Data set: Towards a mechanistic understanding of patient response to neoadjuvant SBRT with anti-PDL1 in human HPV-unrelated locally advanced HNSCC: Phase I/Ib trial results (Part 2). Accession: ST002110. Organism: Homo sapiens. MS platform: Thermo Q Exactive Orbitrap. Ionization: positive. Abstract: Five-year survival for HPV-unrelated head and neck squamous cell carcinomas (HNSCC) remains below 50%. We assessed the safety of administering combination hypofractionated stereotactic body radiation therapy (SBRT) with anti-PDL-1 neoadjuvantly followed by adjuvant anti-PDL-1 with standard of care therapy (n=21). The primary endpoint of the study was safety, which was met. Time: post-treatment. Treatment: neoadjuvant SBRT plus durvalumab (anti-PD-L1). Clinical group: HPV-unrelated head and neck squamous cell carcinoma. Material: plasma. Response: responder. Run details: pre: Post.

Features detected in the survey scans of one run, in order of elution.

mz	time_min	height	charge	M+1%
84.057	2.69	1.1e4	-	-
566.321	2.69	5.2e3	-	-
824.554	2.69	3.8e3	-	-
770.060	2.69	2.9e3	-	-
130.095	2.69	1.9e3	-	-
151.123	2.69	1.3e3	-	-
544.339	2.69	2.1e4	1	31
122.924	2.69	3.0e3	-	-
116.143	2.69	2.5e3	-	-
754.060	2.69	1.8e3	-	-
98.919	2.69	1.2e3	-	-
590.321	2.70	6.1e3	1	40
689.559	2.70	6.1e3	-	-
113.017	2.70	4.8e3	-	-
130.086	2.70	2.5e3	-	-
111.020	2.71	7.4e4	-	-
568.339	2.71	2.2e4	1	37
300.289	2.71	6.0e3	-	-
784.076	2.71	4.3e3	-	-
797.587	2.71	3.8e3	1	76
516.305	2.71	3.2e3	-	-
112.520	2.71	3.1e3	-	-
483.408	2.71	3.0e3	-	-
408.248	2.71	2.9e3	-	-
399.308	2.72	9.7e3	1	28
443.334	2.72	9.2e3	-	-
494.323	2.72	9.0e3	1	32
792.552	2.72	5.2e3	-	-
833.649	2.72	4.3e3	-	-
733.614	2.72	3.5e3	-	-
751.572	2.72	3.1e3	-	-
254.248	2.72	2.0e3	-	-
863.512	2.72	2.0e3	-	-
848.542	2.72	1.6e3	-	-
810.599	2.73	8.1e4	1	53
731.605	2.73	2.5e4	-	-
394.352	2.73	1.6e4	1	24
355.281	2.73	1.4e4	1	23
438.378	2.73	1.2e4	-	-
734.569	2.73	1.2e4	-	-
833.586	2.73	1.1e4	-	-
350.326	2.73	1.0e4	1	32
760.641	2.73	7.3e3	-	-
570.457	2.73	5.8e3	-	-
795.068	2.73	4.8e3	-	-
763.594	2.73	4.6e3	-	-
809.650	2.73	4.4e3	-	-
377.326	2.73	4.3e3	-	-
178.991	2.73	4.1e3	-	-
250.177	2.73	2.6e3	-	-
818.603	2.73	2.2e3	-	-
100.011	2.73	2.2e3	-	-
151.131	2.73	1.8e3	-	-
120.025	2.74	6.2e3	-	-
333.300	2.74	4.4e3	-	-
487.360	2.74	3.7e3	-	-
808.075	2.74	3.0e3	-	-
809.083	2.74	2.9e3	-	-
698.528	2.74	2.4e3	-	-
733.557	2.74	2.0e3	-	-
208.020	2.74	1.5e3	-	-
91.505	2.75	2.6e3	-	-
407.748	2.75	1.6e3	-	-
139.988	2.75	6.5e4	-	-
675.543	2.75	2.9e4	-	-
785.650	2.75	2.0e4	1	49
732.609	2.75	1.2e4	-	-
526.431	2.75	9.5e3	1	25
837.618	2.75	7.7e3	-	-
793.557	2.75	6.3e3	-	-
814.624	2.75	5.2e3	-	-
614.483	2.75	4.9e3	-	-
326.305	2.75	4.6e3	-	-
476.274	2.75	4.5e3	-	-
839.512	2.75	4.0e3	-	-
224.988	2.75	3.3e3	-	-
571.460	2.75	3.1e3	-	-
700.527	2.75	2.1e3	-	-
429.372	2.75	2.1e3	-	-
444.337	2.75	2.1e3	-	-
793.591	2.75	2.1e3	-	-
766.537	2.75	1.8e3	-	-
142.985	2.75	1.5e3	-	-
209.013	2.76	5.2e3	-	-
121.023	2.76	2.1e3	-	-
421.352	2.76	1.9e3	-	-
414.300	2.77	4.4e3	-	-
468.308	2.79	3.4e4	1	24
132.531	2.79	2.3e4	-	-
454.292	2.79	1.9e4	1	21
84.057	2.79	1.4e4	-	-
482.404	2.79	1.3e4	-	-
490.290	2.79	8.5e3	-	-
746.568	2.79	7.0e3	-	-
175.954	2.79	5.2e3	-	-
439.382	2.79	4.2e3	-	-
107.070	2.79	3.8e3	-	-
793.052	2.79	3.5e3	-	-
129.958	2.79	1.6e3	-	-
337.167	2.80	1.2e4	-	-
195.993	2.80	2.1e3	-	-
114.016	2.80	1.9e3	-	-
87.092	2.80	1.4e3	-	-
140.082	2.80	4.3e4	-	-
531.407	2.80	2.4e3	-	-
216.986	2.80	1.6e3	-	-
207.017	2.81	1.1e4	-	-
281.247	2.81	1.8e3	-	-
112.018	2.82	3.4e4	-	-
773.652	2.82	3.0e3	-	-
132.102	2.82	2.5e3	-	-
380.256	2.82	2.3e3	-	-
677.550	2.82	1.9e3	-	-
269.226	2.83	1.5e5	1	21
131.533	2.83	5.3e4	-	-
480.308	2.83	4.7e4	1	25
184.985	2.83	3.1e4	-	-
181.014	2.83	2.3e4	-	-
185.983	2.83	1.7e4	-	-
705.583	2.83	1.1e4	-	-
217.979	2.83	1.0e4	-	-
157.988	2.83	7.2e3	-	-
79.990	2.83	6.9e3	-	-
228.007	2.83	6.5e3	-	-
227.010	2.83	5.9e3	-	-
700.571	2.83	5.2e3	-	-
782.060	2.83	4.6e3	-	-
112.519	2.83	4.6e3	-	-
199.015	2.83	3.5e3	-	-
182.022	2.83	3.1e3	-	-
85.067	2.83	2.1e3	-	-
722.553	2.83	1.9e3	-	-
368.425	2.83	1.9e3	-	-
188.978	2.83	1.9e3	-	-
79.042	2.83	1.0e3	-	-
787.604	2.84	7.2e4	1	51
223.988	2.84	2.6e4	-	-
141.983	2.84	2.5e4	-	-
762.591	2.84	2.4e4	-	-
794.605	2.84	1.6e4	1	41
502.290	2.84	1.3e4	1	24
757.621	2.84	9.8e3	-	-
796.582	2.84	7.2e3	-	-
769.592	2.84	5.6e3	-	-
833.650	2.84	4.0e3	-	-
218.978	2.84	4.0e3	-	-
792.588	2.84	3.9e3	-	-
816.587	2.84	3.4e3	-	-
482.360	2.84	3.4e3	-	-
497.343	2.84	2.1e3	-	-
408.248	2.84	1.8e3	-	-
155.154	2.84	1.6e3	-	-
544.339	2.85	1.4e5	1	30
111.519	2.85	5.7e4	-	-
216.981	2.85	1.3e4	-	-
186.981	2.85	1.2e4	-	-
156.991	2.85	9.2e3	-	-
210.128	2.85	6.8e3	-	-
113.017	2.85	4.8e3	-	-
176.953	2.85	4.7e3	-	-
631.803	2.85	2.6e3	-	-
624.280	2.85	2.5e3	-	-
820.619	2.85	2.3e3	-	-
750.541	2.85	2.3e3	-	-
698.528	2.85	2.1e3	-	-
112.021	2.86	5.1e3	-	-
809.649	2.86	4.0e3	-	-
744.588	2.86	3.8e3	-	-
183.020	2.86	3.2e3	-	-
720.590	2.86	2.6e3	-	-
809.083	2.86	2.0e3	-	-
733.556	2.86	1.8e3	-	-
420.248	2.86	1.1e3	-	-
520.339	2.86	1.7e5	1	26
566.321	2.86	3.3e4	1	33
140.082	2.86	3.0e4	-	-
542.321	2.86	3.0e4	1	38
811.666	2.86	2.2e4	1	46
702.562	2.86	1.5e4	-	-
179.093	2.86	1.3e4	-	-
183.010	2.86	1.0e4	-	-
256.263	2.86	8.7e3	-	-
208.015	2.86	7.9e3	-	-
735.572	2.86	5.9e3	-	-
742.572	2.86	5.6e3	-	-
706.591	2.86	4.1e3	-	-
746.604	2.86	3.6e3	-	-
112.519	2.86	3.1e3	-	-
600.280	2.86	2.4e3	-	-
184.069	2.86	2.1e3	-	-
300.633	2.86	2.0e3	-	-
482.314	2.86	1.8e3	-	-
779.603	2.86	1.7e3	-	-
801.681	2.86	1.6e3	-	-
643.587	2.86	1.2e3	-	-
133.033	2.87	2.9e3	-	-
227.154	2.87	1.5e3	-	-
142.967	2.87	1.1e3	-	-
786.600	2.88	1.6e5	-	-
761.588	2.88	8.3e4	-	-
215.983	2.88	2.1e4	-	-
789.618	2.88	1.5e4	1	31
813.682	2.88	1.5e4	1	51
757.557	2.88	1.4e4	-	-
759.636	2.88	1.4e4	1	54
729.590	2.88	1.3e4	-	-
174.957	2.88	1.1e4	-	-
140.986	2.88	1.0e4	-	-
773.588	2.88	5.7e3	1	71
91.006	2.88	5.1e3	-	-
788.670	2.88	3.3e3	-	-
285.334	2.88	3.1e3	-	-
178.949	2.88	3.1e3	-	-
858.596	2.88	3.1e3	-	-
838.628	2.88	3.0e3	-	-
798.597	2.88	2.8e3	-	-
747.572	2.88	2.8e3	-	-
512.334	2.88	2.7e3	-	-
820.581	2.88	2.3e3	-	-
177.952	2.88	2.3e3	-	-
745.592	2.88	2.3e3	-	-
172.169	2.88	1.8e3	-	-
93.057	2.88	1.7e3	-	-
550.628	2.88	1.6e3	-	-
719.574	2.88	1.4e3	-	-
254.190	2.88	1.4e3	-	-
701.558	2.89	3.4e4	-	-
173.078	2.89	6.1e3	-	-
359.240	2.89	4.4e3	-	-
820.524	2.89	3.9e3	1	56
798.538	2.89	3.4e3	-	-
856.581	2.89	3.4e3	1	65
112.896	2.89	3.2e3	-	-
800.672	2.89	3.2e3	-	-
867.543	2.89	2.4e3	-	-
767.541	2.89	2.3e3	-	-
106.951	2.89	2.2e3	-	-
228.232	2.89	2.1e3	-	-
771.606	2.89	1.8e3	-	-
133.063	2.89	1.8e3	-	-
184.112	2.89	1.8e3	-	-
148.112	2.89	1.7e3	-	-
754.060	2.89	1.7e3	-	-
282.279	2.90	1.4e4	1	17
790.572	2.90	3.5e3	-	-
890.540	2.90	2.3e3	-	-
508.376	2.90	1.8e3	-	-
208.020	2.90	1.5e3	-	-
366.336	2.91	5.5e3	-	-
407.748	2.91	2.4e3	-	-
125.084	2.91	2.1e3	-	-
86.060	2.91	1.4e3	-	-
163.133	2.92	1.0e4	-	-
796.525	2.92	7.4e3	-	-
132.035	2.92	6.5e3	-	-
96.922	2.92	5.3e3	-	-
766.536	2.92	2.6e3	-	-
226.216	2.92	2.0e3	-	-
151.131	2.92	2.0e3	-	-
182.154	2.92	1.7e3	-	-
248.170	2.92	1.4e3	-	-
81.045	2.92	1.0e5	-	-
113.071	2.92	6.7e4	-	-
494.323	2.92	4.2e4	1	33
99.055	2.92	3.0e4	-	-
100.063	2.92	2.3e4	-	-
98.071	2.92	1.9e4	-	-
71.060	2.92	1.5e4	-	-
268.263	2.92	1.4e4	-	-
516.305	2.92	1.0e4	1	32
90.507	2.92	6.8e3	-	-
117.066	2.92	6.6e3	-	-
100.039	2.92	4.9e3	-	-
120.055	2.92	4.3e3	-	-
375.214	2.92	3.4e3	-	-
743.576	2.92	2.8e3	-	-
127.086	2.92	2.6e3	-	-
137.107	2.92	2.6e3	-	-
85.067	2.92	2.4e3	-	-
700.527	2.92	2.3e3	-	-
90.055	2.92	1.9e3	-	-
863.512	2.92	1.8e3	-	-
152.082	2.93	5.5e3	-	-
184.018	2.93	1.4e3	-	-
140.082	2.94	7.8e4	-	-
122.071	2.94	1.8e4	-	-
163.098	2.94	1.7e4	-	-
161.082	2.94	9.9e3	-	-
149.082	2.94	4.3e3	-	-
148.935	2.94	2.7e3	-	-
164.143	2.94	1.6e3	-	-
79.042	2.94	1.5e3	-	-
351.120	2.94	1.1e3	-	-
824.554	2.95	3.3e3	-	-
438.298	2.95	2.8e3	-	-
772.618	2.96	1.3e3	-	-
139.915	2.97	5.4e3	-	-
496.420	2.97	4.2e3	-	-
132.102	2.97	2.3e3	-	-
731.541	2.97	2.3e3	-	-
131.962	2.97	2.2e3	-	-
539.430	2.97	2.2e3	-	-
482.324	2.97	2.1e3	-	-
216.923	2.97	1.9e3	-	-
114.017	2.97	1.5e3	-	-
171.943	2.97	1.0e3	-	-
521.419	2.98	1.0e4	-	-
408.368	2.99	5.8e3	-	-
561.412	2.99	5.7e3	-	-
413.323	2.99	4.1e3	-	-
864.520	2.99	3.5e3	-	-
835.665	2.99	3.4e3	-	-
540.446	2.99	3.2e3	-	-
112.520	2.99	3.0e3	-	-
584.473	2.99	2.9e3	-	-
592.337	2.99	2.1e3	-	-
785.084	2.99	1.9e3	-	-
550.628	2.99	1.9e3	-	-
690.563	2.99	1.8e3	-	-
148.112	2.99	1.5e3	-	-
185.988	2.99	1.5e3	-	-
227.015	2.99	1.3e3	-	-
82.945	3.00	3.0e4	-	-
102.074	3.00	2.7e4	-	-
84.057	3.00	1.7e4	-	-
103.131	3.00	6.9e3	-	-
138.906	3.00	6.1e3	-	-
570.355	3.00	5.7e3	1	28
366.337	3.00	4.9e3	-	-
102.068	3.00	4.7e3	-	-
730.538	3.00	4.1e3	-	-
140.996	3.00	3.4e3	-	-
79.021	3.00	2.4e3	-	-
258.980	3.00	2.3e3	-	-
818.602	3.00	2.2e3	-	-
240.232	3.00	1.5e3	-	-
81.045	3.01	1.2e5	-	-
140.082	3.01	8.5e4	-	-
113.071	3.01	8.4e4	-	-
99.055	3.01	3.9e4	-	-
163.098	3.01	3.1e4	-	-
179.093	3.01	2.6e4	-	-
98.071	3.01	2.5e4	-	-
71.060	3.01	1.9e4	-	-
110.071	3.01	1.0e4	-	-
120.055	3.01	8.7e3	-	-
85.076	3.01	5.7e3	-	-
76.039	3.01	5.5e3	-	-
109.076	3.01	5.3e3	-	-
203.934	3.01	4.0e3	-	-
106.001	3.01	2.8e3	-	-
116.071	3.01	2.0e3	-	-
196.865	3.01	1.9e3	-	-
336.326	3.01	1.8e3	-	-
114.066	3.01	1.8e3	-	-
185.989	3.01	1.5e3	-	-
457.350	3.02	4.0e3	-	-
752.558	3.02	3.4e3	-	-
364.342	3.02	3.1e3	-	-
747.573	3.02	1.7e3	-	-
541.448	3.02	1.6e3	-	-
478.292	3.02	1.5e3	-	-
497.424	3.02	1.2e3	-	-
666.603	3.02	1.2e3	-	-
228.196	3.03	1.9e4	-	-
104.107	3.03	1.3e4	-	-
244.190	3.03	8.4e3	-	-
452.394	3.03	4.8e3	-	-
181.930	3.03	2.4e3	-	-
818.565	3.03	1.8e3	-	-
182.018	3.03	1.8e3	-	-
198.185	3.03	1.8e3	-	-
80.948	3.03	1.1e5	-	-
469.388	3.03	1.7e4	-	-
226.012	3.03	1.7e4	-	-
236.998	3.03	1.3e4	-	-
226.180	3.03	1.0e4	-	-
563.428	3.03	9.4e3	-	-
723.540	3.03	7.7e3	-	-
350.117	3.03	4.2e3	-	-
866.538	3.03	4.1e3	-	-
840.523	3.03	4.1e3	-	-
779.539	3.03	3.7e3	-	-
369.298	3.03	3.6e3	-	-
103.095	3.03	3.5e3	-	-
209.153	3.03	3.3e3	-	-
207.174	3.03	3.1e3	-	-
829.553	3.03	2.7e3	-	-
130.086	3.03	2.5e3	-	-
717.589	3.03	2.5e3	-	-
121.023	3.03	2.5e3	-	-
754.535	3.03	2.5e3	-	-
838.630	3.03	2.5e3	-	-
261.131	3.03	2.4e3	-	-
745.558	3.03	2.3e3	-	-
781.053	3.03	2.3e3	-	-
890.538	3.03	1.9e3	-	-
198.862	3.03	1.9e3	-	-
103.075	3.03	1.8e3	-	-
774.542	3.03	1.8e3	-	-
